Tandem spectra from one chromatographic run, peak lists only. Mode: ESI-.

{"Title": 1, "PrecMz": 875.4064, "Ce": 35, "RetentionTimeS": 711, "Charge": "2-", "peaks": {"322.397": 6.3,"583.391": 16.9,"593.807": 14.6,"626.308": 28.7,"728.851": 26.3,"730.008": 8.6,"742.460": 100.0,"776.791": 10.9,"815.225": 44.1}}

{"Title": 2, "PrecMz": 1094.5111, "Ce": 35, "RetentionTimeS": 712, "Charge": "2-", "peaks": {"864.488": 23.5,"1074.125": 100.0,"1074.983": 17.1}}

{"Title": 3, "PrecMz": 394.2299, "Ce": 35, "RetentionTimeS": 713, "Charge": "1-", "peaks": {"126.971": 6.8,"144.944": 100.0}}

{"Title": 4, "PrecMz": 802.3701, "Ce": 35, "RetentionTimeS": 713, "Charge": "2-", "peaks": {"312.947": 80.9,"599.842": 53.1,"656.155": 68.6,"742.275": 23.8,"1359.359": 100.0}}

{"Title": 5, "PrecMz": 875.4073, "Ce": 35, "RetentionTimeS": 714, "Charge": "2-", "peaks": {"470.136": 39.2,"491.261": 100.0,"637.870": 36.5,"729.061": 23.9,"736.169": 92.8,"777.161": 35.6}}

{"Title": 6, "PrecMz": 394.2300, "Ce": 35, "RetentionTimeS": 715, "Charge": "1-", "peaks": {"127.010": 8.5,"144.999": 100.0}}

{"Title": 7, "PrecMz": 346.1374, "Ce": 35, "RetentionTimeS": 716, "peaks": {"126.924": 7.0,"144.992": 100.0,"310.957": 9.9,"312.156": 4.9,"329.154": 7.6}}

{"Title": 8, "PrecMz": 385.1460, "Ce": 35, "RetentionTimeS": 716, "peaks": {"148.935": 15.9,"221.222": 8.2,"238.986": 100.0}}

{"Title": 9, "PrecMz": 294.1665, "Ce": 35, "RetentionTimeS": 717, "peaks": {"127.138": 6.0,"144.969": 100.0,"145.971": 5.1,"147.165": 6.8}}

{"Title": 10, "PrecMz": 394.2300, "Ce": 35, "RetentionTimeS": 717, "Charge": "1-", "peaks": {"126.986": 7.9,"127.900": 27.3,"145.026": 100.0,"146.012": 83.5,"259.083": 6.1,"377.027": 14.8}}

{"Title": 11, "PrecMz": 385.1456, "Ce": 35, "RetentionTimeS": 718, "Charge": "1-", "peaks": {"118.933": 4.4,"148.900": 15.3,"238.992": 100.0}}

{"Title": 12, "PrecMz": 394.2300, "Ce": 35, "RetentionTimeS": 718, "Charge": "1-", "peaks": {"128.055": 19.8,"145.038": 100.0,"146.088": 98.4,"184.228": 11.4,"248.802": 7.0,"259.119": 16.7,"280.203": 9.0,"377.041": 66.9,"378.045": 4.6}}

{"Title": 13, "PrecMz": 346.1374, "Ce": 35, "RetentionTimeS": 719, "peaks": {"145.073": 53.8,"199.953": 4.5,"217.961": 6.4,"310.291": 51.7,"311.131": 100.0,"312.011": 7.1,"328.015": 33.0,"329.020": 21.1}}

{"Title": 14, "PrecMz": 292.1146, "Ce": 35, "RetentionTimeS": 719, "peaks": {"127.930": 6.1,"145.000": 87.3,"146.091": 100.0,"242.300": 25.3}}

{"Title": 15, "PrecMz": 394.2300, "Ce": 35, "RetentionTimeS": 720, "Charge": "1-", "peaks": {"144.986": 10.0,"146.085": 53.5,"178.914": 12.4,"186.057": 16.4,"249.226": 8.6,"259.128": 45.7,"286.847": 5.9,"377.061": 100.0}}

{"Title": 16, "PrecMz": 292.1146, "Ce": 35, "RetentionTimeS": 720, "peaks": {"145.020": 69.6,"145.902": 100.0,"173.025": 18.7,"188.085": 28.6,"243.962": 11.9,"261.947": 27.7,"273.960": 18.7}}

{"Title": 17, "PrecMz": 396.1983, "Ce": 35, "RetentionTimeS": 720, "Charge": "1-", "peaks": {"127.987": 15.3,"145.014": 14.3,"146.001": 100.0,"147.038": 8.7}}

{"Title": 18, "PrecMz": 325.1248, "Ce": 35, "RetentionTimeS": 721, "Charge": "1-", "peaks": {"109.146": 32.4,"141.870": 89.8,"146.036": 69.6,"183.129": 68.0,"183.904": 100.0,"185.936": 14.7,"194.061": 83.8,"212.944": 53.7,"266.284": 50.2}}

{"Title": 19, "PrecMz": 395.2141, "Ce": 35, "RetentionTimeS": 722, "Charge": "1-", "peaks": {"127.925": 35.3,"146.000": 100.0,"194.791": 12.0,"258.993": 7.6,"260.137": 9.2,"287.867": 17.2,"295.309": 30.1,"297.919": 11.8,"306.263": 8.2,"360.309": 4.2,"378.033": 10.0}}

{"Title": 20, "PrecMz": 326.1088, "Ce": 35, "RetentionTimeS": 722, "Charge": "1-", "peaks": {"119.138": 10.4,"132.150": 11.7,"145.123": 44.3,"146.137": 19.1,"183.118": 100.0,"194.202": 38.5,"195.213": 12.4,"247.234": 42.1,"264.255": 23.2,"266.296": 59.6}}

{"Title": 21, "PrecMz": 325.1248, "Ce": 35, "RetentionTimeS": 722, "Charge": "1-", "peaks": {"127.014": 6.5,"145.067": 100.0}}

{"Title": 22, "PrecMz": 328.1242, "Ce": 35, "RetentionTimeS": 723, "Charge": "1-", "peaks": {"145.051": 66.2,"146.134": 23.4,"256.161": 26.8,"268.085": 17.1,"309.941": 100.0,"311.178": 56.2}}

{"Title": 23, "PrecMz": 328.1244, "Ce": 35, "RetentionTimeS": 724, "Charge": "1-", "peaks": {"127.856": 7.7,"145.029": 58.4,"146.019": 100.0,"284.105": 8.9,"308.851": 5.5,"310.087": 4.3,"310.889": 9.5}}

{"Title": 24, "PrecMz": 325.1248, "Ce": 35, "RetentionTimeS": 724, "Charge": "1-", "peaks": {"126.995": 7.0,"144.989": 100.0}}

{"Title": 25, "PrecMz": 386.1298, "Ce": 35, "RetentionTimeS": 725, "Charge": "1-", "peaks": {"128.014": 16.0,"145.967": 100.0,"239.060": 18.2,"240.102": 13.6}}

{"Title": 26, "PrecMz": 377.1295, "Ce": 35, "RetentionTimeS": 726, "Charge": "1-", "peaks": {"195.031": 100.0,"341.167": 4.3}}

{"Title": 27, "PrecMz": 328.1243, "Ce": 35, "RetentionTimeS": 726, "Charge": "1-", "peaks": {"126.909": 7.7,"127.981": 7.7,"144.997": 100.0,"145.969": 43.8,"147.026": 52.9,"311.107": 8.3}}

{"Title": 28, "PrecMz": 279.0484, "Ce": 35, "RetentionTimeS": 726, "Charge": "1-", "peaks": {"78.907": 100.0,"185.016": 10.7,"194.981": 11.6,"242.024": 6.7,"259.244": 10.9,"261.938": 4.7}}

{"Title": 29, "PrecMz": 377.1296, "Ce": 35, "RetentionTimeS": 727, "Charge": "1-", "peaks": {"195.030": 100.0}}

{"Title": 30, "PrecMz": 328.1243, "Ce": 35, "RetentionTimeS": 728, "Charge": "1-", "peaks": {"126.993": 11.3,"127.995": 6.2,"129.021": 5.1,"144.993": 100.0,"145.979": 66.2,"147.056": 66.5,"192.993": 4.7,"311.086": 6.0}}

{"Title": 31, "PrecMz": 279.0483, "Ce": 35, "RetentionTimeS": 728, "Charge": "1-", "peaks": {"96.857": 100.0}}

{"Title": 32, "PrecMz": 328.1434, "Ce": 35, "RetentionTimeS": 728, "peaks": {"128.060": 8.0,"145.974": 100.0}}

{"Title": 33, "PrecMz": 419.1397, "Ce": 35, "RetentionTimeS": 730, "peaks": {"128.151": 23.0,"151.865": 45.5,"237.264": 77.3,"273.024": 100.0,"301.195": 47.3,"328.056": 50.9,"331.204": 34.8,"356.742": 25.5,"401.182": 55.2}}

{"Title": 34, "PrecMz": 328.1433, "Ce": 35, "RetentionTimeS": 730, "peaks": {"127.990": 8.1,"145.028": 13.9,"145.977": 100.0}}

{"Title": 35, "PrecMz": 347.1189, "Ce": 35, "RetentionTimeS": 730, "peaks": {"164.917": 7.4,"303.182": 7.2,"311.108": 27.9,"312.183": 20.8,"329.019": 100.0,"330.338": 7.9}}

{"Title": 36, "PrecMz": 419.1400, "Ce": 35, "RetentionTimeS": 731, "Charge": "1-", "peaks": {"127.101": 6.8,"234.110": 12.1,"237.037": 100.0,"329.056": 18.8,"399.862": 12.4,"401.190": 41.7}}

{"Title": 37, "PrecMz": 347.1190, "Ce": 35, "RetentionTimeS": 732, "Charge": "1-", "peaks": {"165.023": 39.1,"303.046": 14.6,"311.214": 37.7,"311.987": 12.2,"329.003": 100.0}}

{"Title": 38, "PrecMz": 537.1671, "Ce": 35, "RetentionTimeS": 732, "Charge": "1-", "peaks": {"283.306": 11.5,"307.001": 6.8,"323.180": 59.2,"324.992": 13.4,"335.755": 5.6,"355.272": 51.6,"385.126": 7.9,"391.182": 6.1,"434.043": 5.5,"463.757": 13.3,"474.862": 21.2,"519.257": 100.0}}

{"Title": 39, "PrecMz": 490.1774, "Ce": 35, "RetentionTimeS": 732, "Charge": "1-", "peaks": {"145.007": 8.7,"146.047": 34.3,"343.137": 100.0,"344.159": 25.9}}

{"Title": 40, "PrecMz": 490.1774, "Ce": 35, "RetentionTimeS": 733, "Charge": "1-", "peaks": {"145.104": 11.1,"146.070": 27.7,"343.189": 100.0,"344.270": 19.8}}

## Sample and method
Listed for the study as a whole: Petroselinum crispum, blank sample
Mass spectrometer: LTQ-FT (Thermo Fisher Scientific)
Sample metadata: cultivar: Paramount; treatment: cultivation shelf grown; organism: Petroselinum crispum; tissue: root
Title: LC-MS analysis of parsley
